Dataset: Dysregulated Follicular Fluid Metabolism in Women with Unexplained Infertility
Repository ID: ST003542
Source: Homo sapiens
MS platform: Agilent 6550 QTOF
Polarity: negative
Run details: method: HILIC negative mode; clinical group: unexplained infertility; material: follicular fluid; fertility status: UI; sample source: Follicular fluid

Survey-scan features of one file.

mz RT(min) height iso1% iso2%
366.884 16.16 7.3e2 - -
238.920 16.16 5.3e2 - -
196.901 16.16 3.5e2 - -
246.941 16.20 1.0e3 - -
162.020 16.20 9.8e2 - -
396.865 16.20 9.7e2 - -
268.991 16.20 7.9e2 - -
180.989 16.20 7.5e2 - -
334.998 16.20 6.3e2 - -
140.994 16.20 4.9e2 - -
165.019 16.20 4.8e2 - -
329.922 16.20 4.6e2 - -
185.006 16.20 3.0e2 - -
356.996 16.22 9.8e2 - -
343.995 16.22 8.9e2 - -
125.024 16.22 8.1e2 - -
264.994 16.22 7.7e2 - -
188.968 16.22 7.5e2 - -
274.051 16.22 6.6e2 - -
308.996 16.22 6.5e2 - -
277.931 16.22 6.0e2 - -
331.919 16.22 5.5e2 - -
373.083 16.22 5.1e2 - -
447.058 16.22 5.0e2 - -
328.988 16.22 4.6e2 - -
129.020 16.22 4.5e2 - -
313.904 16.24 9.9e2 - -
370.869 16.24 9.6e2 - -
146.987 16.24 9.2e2 - -
417.071 16.24 9.0e2 - -
401.003 16.24 7.7e2 - -
315.905 16.24 6.3e2 - -
164.997 16.24 6.0e2 - -
358.996 16.24 5.9e2 - -
346.879 16.24 5.8e2 - -
215.914 16.24 5.4e2 - -
372.865 16.24 5.3e2 - -
200.998 16.24 4.6e2 - -
201.802 16.24 4.5e2 - -
144.994 16.24 3.1e2 - -
163.003 16.27 9.8e2 - -
168.963 16.27 9.8e2 - -
280.994 16.27 9.6e2 - -
151.015 16.27 9.2e2 - -
364.889 16.27 8.9e2 - -
196.986 16.27 8.5e2 - -
252.991 16.27 8.2e2 - -
316.899 16.27 7.9e2 - -
177.019 16.27 7.7e2 - -
136.935 16.27 7.0e2 - -
352.859 16.27 6.8e2 - -
316.983 16.27 6.3e2 - -
387.025 16.27 6.1e2 - -
397.865 16.27 5.4e2 - -
166.832 16.27 5.4e2 - -
142.975 16.27 5.2e2 - -
275.936 16.27 5.2e2 - -
262.915 16.27 4.7e2 - -
132.923 16.27 4.6e2 - -
401.043 16.27 4.3e2 - -
227.996 16.27 3.8e2 - -
408.993 16.27 3.4e2 - -
260.997 16.29 9.6e2 - -
268.997 16.29 9.5e2 - -
154.994 16.29 8.6e2 - -
348.875 16.29 7.9e2 - -
289.001 16.29 7.6e2 - -
290.998 16.29 7.6e2 - -
292.988 16.29 7.4e2 - -
275.882 16.29 6.7e2 - -
326.188 16.29 6.5e2 - -
233.005 16.29 6.4e2 - -
350.996 16.29 6.2e2 - -
190.893 16.29 4.8e2 - -
398.864 16.29 4.7e2 - -
176.043 16.29 4.5e2 - -
428.997 16.29 3.9e2 - -
289.907 16.31 1.0e3 - -
306.996 16.31 9.1e2 - -
405.013 16.31 7.9e2 - -
312.171 16.31 7.7e2 - -
304.993 16.31 7.6e2 - -
169.013 16.31 7.4e2 - -
318.994 16.31 6.8e2 - -
243.006 16.31 6.5e2 - -
224.997 16.31 6.2e2 - -
142.993 16.31 6.0e2 - -
192.891 16.31 5.6e2 - -
171.019 16.31 5.5e2 - -
369.035 16.31 5.5e2 - -
226.996 16.31 5.4e2 - -
368.883 16.31 4.9e2 - -
415.019 16.31 4.3e2 - -
347.006 16.31 4.2e2 - -
383.051 16.31 4.1e2 - -
403.022 16.31 3.9e2 - -
108.021 16.31 3.8e2 - -
101.024 16.31 2.9e2 - -
262.994 16.36 9.2e2 - -
199.006 16.36 8.2e2 - -
318.888 16.36 8.1e2 - -
278.989 16.36 7.6e2 - -
312.999 16.36 7.6e2 - -
220.987 16.36 7.4e2 - -
263.011 16.36 6.6e2 - -
194.983 16.36 6.0e2 - -
132.995 16.36 5.7e2 - -
379.008 16.36 4.8e2 - -
351.128 16.36 4.8e2 - -
109.029 16.36 4.6e2 - -
295.022 16.36 3.5e2 - -
311.909 16.40 9.4e2 - -
307.000 16.40 9.1e2 - -
298.994 16.40 8.4e2 - -
272.895 16.40 7.9e2 - -
284.998 16.40 7.8e2 - -
276.882 16.40 7.3e2 - -
237.915 16.40 6.9e2 - -
390.999 16.40 6.5e2 - -
368.998 16.40 6.4e2 - -
166.994 16.40 5.6e2 - -
355.020 16.40 5.2e2 - -
269.900 16.40 4.2e2 - -
451.005 16.40 3.1e2 - -
286.986 16.42 9.1e2 - -
230.997 16.42 8.2e2 - -
186.997 16.42 7.9e2 - -
213.016 16.42 6.0e2 - -
363.010 16.42 4.6e2 - -
374.868 16.42 3.8e2 - -
276.992 16.43 6.7e2 - -
238.993 16.43 6.6e2 - -
140.993 16.43 5.1e2 - -
206.999 16.43 3.8e2 - -
373.007 16.45 9.6e2 - -
364.892 16.45 8.0e2 - -
114.989 16.45 8.0e2 - -
114.920 16.45 4.9e2 - -
495.300 16.45 2.7e2 - -
270.963 16.47 8.8e2 - -
112.921 16.47 6.1e2 - -
261.919 16.47 4.7e2 - -
183.918 16.47 3.8e2 - -
379.002 16.47 3.5e2 - -
178.993 16.48 7.6e2 - -
184.933 16.48 7.5e2 - -
112.986 16.48 4.4e2 - -
314.993 16.48 4.2e2 - -
339.896 16.48 4.1e2 - -
189.015 16.48 3.8e2 - -
437.022 16.48 3.7e2 - -
607.266 16.48 2.6e2 - -
181.920 16.52 9.9e2 - -
138.920 16.52 9.7e2 - -
232.985 16.52 7.0e2 - -
341.005 16.52 6.9e2 - -
176.014 16.52 6.0e2 - -
150.947 16.52 5.4e2 - -
206.907 16.52 3.9e2 - -
211.931 16.58 8.4e2 - -
140.918 16.58 8.0e2 - -
177.903 16.58 6.5e2 - -
254.943 16.58 5.0e2 - -
253.022 16.58 4.4e2 - -
643.243 16.58 2.4e2 - -
230.986 16.62 6.7e2 - -
177.018 16.62 6.7e2 - -
146.988 16.62 6.6e2 - -
274.995 16.62 5.3e2 - -
231.006 16.62 4.7e2 - -
258.766 16.66 9.0e2 - -
118.980 16.66 6.6e2 - -
126.904 16.66 6.4e2 - -
252.941 16.66 6.3e2 - -
178.949 16.66 6.1e2 - -
188.969 16.66 4.3e2 - -
143.887 16.69 5.5e2 - -
210.973 16.69 5.5e2 - -
356.992 16.69 4.8e2 - -
333.799 16.75 6.9e2 - -
110.908 16.75 4.6e2 - -
269.967 16.75 4.6e2 - -
316.724 16.75 3.3e2 - -
146.962 16.78 8.8e2 - -
120.937 16.78 7.4e2 - -
151.919 16.78 4.3e2 - -
274.052 16.78 3.8e2 - -
372.909 16.78 3.6e2 - -
201.834 16.80 1.1e3 - -
196.876 16.80 1.0e3 - -
141.890 16.80 8.7e2 - -
167.835 16.80 7.9e2 - -
254.770 16.80 7.7e2 - -
301.952 16.80 5.0e2 - -
248.043 16.84 9.4e2 - -
161.948 16.84 9.3e2 - -
335.796 16.84 6.9e2 - -
375.901 16.87 7.7e2 - -
203.832 16.87 5.4e2 - -
297.027 16.87 4.3e2 - -
